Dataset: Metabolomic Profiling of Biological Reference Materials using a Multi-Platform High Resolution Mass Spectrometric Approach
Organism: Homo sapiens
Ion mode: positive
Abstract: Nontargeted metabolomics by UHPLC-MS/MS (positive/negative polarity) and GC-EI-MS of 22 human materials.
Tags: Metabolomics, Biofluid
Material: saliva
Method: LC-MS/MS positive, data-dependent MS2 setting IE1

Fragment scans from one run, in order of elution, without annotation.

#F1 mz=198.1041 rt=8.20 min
Mz = [125.0885,126.0919,153.1110,154.0868,155.0900,180.0934,198.1040]
relInt = [70,28,198,999,152,65,694]

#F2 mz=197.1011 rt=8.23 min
Mz = [124.0853,125.0887,152.1076,153.0835,153.1101,154.0868,155.0901,179.0904,197.1008]
relInt = [62,60,230,999,21,318,25,78,796]

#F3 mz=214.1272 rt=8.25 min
Mz = [139.0954,141.0005,152.1082,153.0834,154.0868,158.0273,167.1086,177.0941,197.1009]
relInt = [57,199,58,174,74,125,266,35,999]

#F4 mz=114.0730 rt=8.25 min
Mz = [72.0808,72.9371,73.0468,86.0712,90.9476,91.0573,104.0821,108.9583]
relInt = [46,999,86,62,651,381,20,160]

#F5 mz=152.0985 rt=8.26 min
Mz = [52.0689,59.0733,69.8829,82.0604,92.0812,107.9599,110.0601,124.0844,134.0600,152.0982]
relInt = [21,26,23,27,29,60,965,411,70,999]

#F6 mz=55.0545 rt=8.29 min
Mz = [51.0233,53.0025,53.0389,55.0545]
relInt = [14,148,374,999]

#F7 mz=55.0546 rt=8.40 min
Mz = [51.0234,53.0026,53.0390,55.0546]
relInt = [14,195,400,999]

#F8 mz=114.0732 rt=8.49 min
Mz = [71.0291,72.0808,72.9371,73.0468,86.0712,90.9477,91.0573,108.9583]
relInt = [23,49,999,82,58,622,388,166]

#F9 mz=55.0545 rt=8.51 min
Mz = [51.0234,53.0026,53.0389,55.0545]
relInt = [22,171,371,999]

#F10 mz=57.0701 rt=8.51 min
Mz = [53.0025]
relInt = [999]

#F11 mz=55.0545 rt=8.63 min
Mz = [51.0233,53.0026,53.0389,55.0546]
relInt = [23,164,386,999]

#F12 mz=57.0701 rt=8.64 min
Mz = [53.0025]
relInt = [999]

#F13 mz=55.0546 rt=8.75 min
Mz = [50.9598,51.0233,53.0025,53.0138,53.0389,55.0545]
relInt = [11,12,174,22,415,999]

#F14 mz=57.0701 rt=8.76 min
Mz = [53.0025]
relInt = [999]

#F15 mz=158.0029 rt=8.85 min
Mz = [68.8930,73.0590,78.9969,97.0077,106.9920,111.9682,112.0760,115.9641,125.0025,134.9720,141.0009]
relInt = [23,27,32,209,337,42,32,46,999,42,34]

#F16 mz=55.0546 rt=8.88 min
Mz = [51.0234,53.0026,53.0389,55.0546]
relInt = [13,181,381,999]

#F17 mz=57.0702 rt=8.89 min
Mz = [53.0026]
relInt = [999]

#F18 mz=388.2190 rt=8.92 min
Mz = [70.0652,71.0685,195.1129,214.1297,247.1655,261.1631,266.1494,279.1339,299.2184,309.6894,310.1907,327.2134,328.2163,358.2166]
relInt = [999,39,48,92,53,150,47,139,53,153,52,328,57,51]

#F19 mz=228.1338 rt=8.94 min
Mz = [76.0303,153.1109,181.1250,183.1405,228.1341]
relInt = [29,999,34,40,192]

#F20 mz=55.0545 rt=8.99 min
Mz = [51.0233,51.9649,53.0026,53.0389,55.0546]
relInt = [12,9,205,398,999]

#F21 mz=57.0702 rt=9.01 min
Mz = [53.0026,55.0544]
relInt = [999,250]

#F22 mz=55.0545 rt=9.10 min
Mz = [51.0233,53.0026,53.0389,55.0545]
relInt = [14,171,358,999]

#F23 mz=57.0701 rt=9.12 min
Mz = [53.0025]
relInt = [999]

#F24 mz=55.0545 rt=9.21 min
Mz = [50.0155,51.0232,52.0249,53.0025,53.0389,55.0545]
relInt = [9,23,9,166,367,999]

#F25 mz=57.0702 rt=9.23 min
Mz = [53.0026,55.0546]
relInt = [999,267]

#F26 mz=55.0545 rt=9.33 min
Mz = [51.0233,53.0025,53.0389,55.0545]
relInt = [12,155,389,999]

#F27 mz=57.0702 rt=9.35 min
Mz = [53.0026]
relInt = [999]

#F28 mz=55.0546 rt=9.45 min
Mz = [51.0233,53.0025,53.0389,55.0546]
relInt = [19,202,383,999]

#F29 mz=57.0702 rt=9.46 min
Mz = [53.0026]
relInt = [999]

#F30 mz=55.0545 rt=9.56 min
Mz = [50.0155,51.0233,53.0026,53.0389,55.0546]
relInt = [10,25,183,373,999]

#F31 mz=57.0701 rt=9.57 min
Mz = [53.0025]
relInt = [999]

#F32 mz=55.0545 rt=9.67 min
Mz = [51.0233,53.0025,53.0389,55.0546]
relInt = [23,167,383,999]

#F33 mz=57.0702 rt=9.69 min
Mz = [53.0026]
relInt = [999]

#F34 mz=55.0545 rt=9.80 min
Mz = [51.0233,53.0025,53.0389,55.0545]
relInt = [16,185,364,999]

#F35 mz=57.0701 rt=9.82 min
Mz = [53.0026,55.0544]
relInt = [999,206]

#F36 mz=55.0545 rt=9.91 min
Mz = [51.0232,53.0025,53.0389,55.0545]
relInt = [14,158,349,999]

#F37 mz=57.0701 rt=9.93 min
Mz = [53.0026]
relInt = [999]

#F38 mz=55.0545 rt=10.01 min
Mz = [51.0233,53.0026,53.0389,55.0546]
relInt = [12,180,419,999]

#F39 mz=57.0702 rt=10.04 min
Mz = [53.0025]
relInt = [999]

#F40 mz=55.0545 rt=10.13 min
Mz = [51.0234,53.0025,53.0389,55.0546]
relInt = [26,193,397,999]

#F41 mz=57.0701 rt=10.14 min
Mz = [53.0026,55.0546]
relInt = [999,291]

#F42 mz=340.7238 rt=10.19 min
Mz = [73.0361,73.0405]
relInt = [195,999]

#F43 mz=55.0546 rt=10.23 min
Mz = [51.0233,53.0025,53.0389,55.0546]
relInt = [21,162,396,999]

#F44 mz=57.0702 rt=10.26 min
Mz = [53.0026]
relInt = [999]

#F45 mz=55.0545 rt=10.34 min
Mz = [51.0234,53.0026,53.0389,55.0546]
relInt = [19,189,372,999]

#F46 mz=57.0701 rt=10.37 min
Mz = [53.0026]
relInt = [999]

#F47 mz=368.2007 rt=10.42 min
Mz = [139.0954,168.0940,169.1242,180.1131,185.1201,196.1076,214.1183,225.1057,227.1223,243.1165,243.1416,304.1652,321.1942,368.2013]
relInt = [37,47,33,49,216,378,47,87,58,999,49,36,31,516]

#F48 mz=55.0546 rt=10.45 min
Mz = [51.0233,53.0026,53.0389,55.0546]
relInt = [22,189,373,999]

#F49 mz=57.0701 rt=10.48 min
Mz = [53.0025]
relInt = [999]

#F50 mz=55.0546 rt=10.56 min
Mz = [51.0233,53.0026,53.0390,55.0546]
relInt = [15,181,399,999]

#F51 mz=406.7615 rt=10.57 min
Mz = [87.0441,89.0597,133.0860]
relInt = [174,999,463]

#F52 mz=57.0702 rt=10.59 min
Mz = [53.0026]
relInt = [999]

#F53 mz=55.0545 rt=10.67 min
Mz = [51.0233,53.0026,53.0389,55.0545]
relInt = [23,187,380,999]

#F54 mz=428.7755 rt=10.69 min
Mz = [87.0441,89.0597,133.0858]
relInt = [202,999,556]

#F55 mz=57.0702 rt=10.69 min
Mz = [53.0026]
relInt = [999]

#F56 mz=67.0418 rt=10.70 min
Mz = [53.0025,59.6891,60.2241,65.0387]
relInt = [603,383,428,999]

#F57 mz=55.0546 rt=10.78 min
Mz = [51.0232,53.0026,53.0389,55.0546]
relInt = [17,186,399,999]

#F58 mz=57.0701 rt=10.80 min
Mz = [53.0025]
relInt = [999]

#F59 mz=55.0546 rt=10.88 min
Mz = [51.0234,53.0026,53.0389,55.0546]
relInt = [23,189,363,999]

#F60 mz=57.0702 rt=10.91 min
Mz = [53.0026]
relInt = [999]

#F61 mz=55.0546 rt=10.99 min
Mz = [53.0026,53.0389,55.0546]
relInt = [187,373,999]

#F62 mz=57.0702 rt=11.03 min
Mz = [53.0026]
relInt = [999]

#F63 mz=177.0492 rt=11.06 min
Mz = [76.0504,170.0139,177.0500]
relInt = [51,53,999]

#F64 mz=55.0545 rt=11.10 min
Mz = [51.0233,53.0025,53.0389,55.0545]
relInt = [24,170,406,999]

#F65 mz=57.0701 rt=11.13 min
Mz = [53.0026]
relInt = [999]

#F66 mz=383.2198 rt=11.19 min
Mz = [139.0955,141.1111,153.0748,154.1143,155.0903,167.1101,184.0884,185.1201,199.1075,229.1372,277.1826,336.2108,365.2102,383.2216]
relInt = [150,173,84,416,196,69,485,204,999,237,196,213,91,161]

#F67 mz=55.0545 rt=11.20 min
Mz = [51.0233,53.0026,53.0389,55.0545]
relInt = [22,170,385,999]

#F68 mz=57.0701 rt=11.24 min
Mz = [53.0026]
relInt = [999]

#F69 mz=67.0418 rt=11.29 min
Mz = [53.0025,57.7538,65.0388]
relInt = [761,357,999]

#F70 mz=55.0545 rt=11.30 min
Mz = [51.0233,53.0026,53.0389,55.0545]
relInt = [11,166,325,999]

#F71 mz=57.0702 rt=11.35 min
Mz = [53.0026]
relInt = [999]

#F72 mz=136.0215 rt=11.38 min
Mz = [91.0542,136.0216]
relInt = [137,999]

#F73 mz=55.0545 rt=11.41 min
Mz = [51.0233,53.0026,53.0389,55.0545]
relInt = [18,172,375,999]

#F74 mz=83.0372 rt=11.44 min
Mz = [55.0545,58.9980,59.9987,60.0218,69.0268,71.0291,72.0276,80.0343,81.0330]
relInt = [788,86,77,141,118,999,146,299,141]

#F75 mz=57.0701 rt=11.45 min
Mz = [53.0026]
relInt = [999]

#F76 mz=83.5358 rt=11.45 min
Mz = [55.0545,56.0498,69.0267,72.0279]
relInt = [965,999,153,464]

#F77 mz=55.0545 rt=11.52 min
Mz = [51.0233,53.0025,53.0389,55.0545]
relInt = [14,178,422,999]

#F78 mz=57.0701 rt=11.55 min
Mz = [53.0025]
relInt = [999]

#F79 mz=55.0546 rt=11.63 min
Mz = [51.0232,53.0026,53.0389,55.0546]
relInt = [20,192,376,999]

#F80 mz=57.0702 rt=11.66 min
Mz = [53.0025]
relInt = [999]

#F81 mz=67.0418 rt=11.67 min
Mz = [53.0025,56.9121,65.0387]
relInt = [523,328,999]

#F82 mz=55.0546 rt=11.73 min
Mz = [51.0233,53.0026,53.0139,53.0390,55.0546]
relInt = [27,170,22,367,999]

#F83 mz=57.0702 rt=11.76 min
Mz = [53.0026]
relInt = [999]

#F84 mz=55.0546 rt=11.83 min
Mz = [51.0233,53.0026,53.0389,55.0546]
relInt = [20,188,356,999]

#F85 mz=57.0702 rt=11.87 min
Mz = [53.0025]
relInt = [999]

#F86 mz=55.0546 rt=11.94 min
Mz = [51.0232,53.0026,53.0139,53.0389,55.0546]
relInt = [12,169,22,370,999]

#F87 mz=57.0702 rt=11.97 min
Mz = [53.0026]
relInt = [999]

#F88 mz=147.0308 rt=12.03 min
Mz = [64.9274,91.0542,97.0077,105.0701,119.0852,122.0196,123.9643,124.0149,128.9508,142.0255,147.0323]
relInt = [92,27,40,38,26,43,334,999,72,190,28]

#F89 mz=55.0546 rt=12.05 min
Mz = [51.0233,53.0026,53.0389,55.0546]
relInt = [16,186,397,999]

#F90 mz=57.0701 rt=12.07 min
Mz = [53.0025]
relInt = [999]

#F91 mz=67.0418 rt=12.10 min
Mz = [52.7947,53.0025,53.3171,65.0387]
relInt = [225,392,215,999]
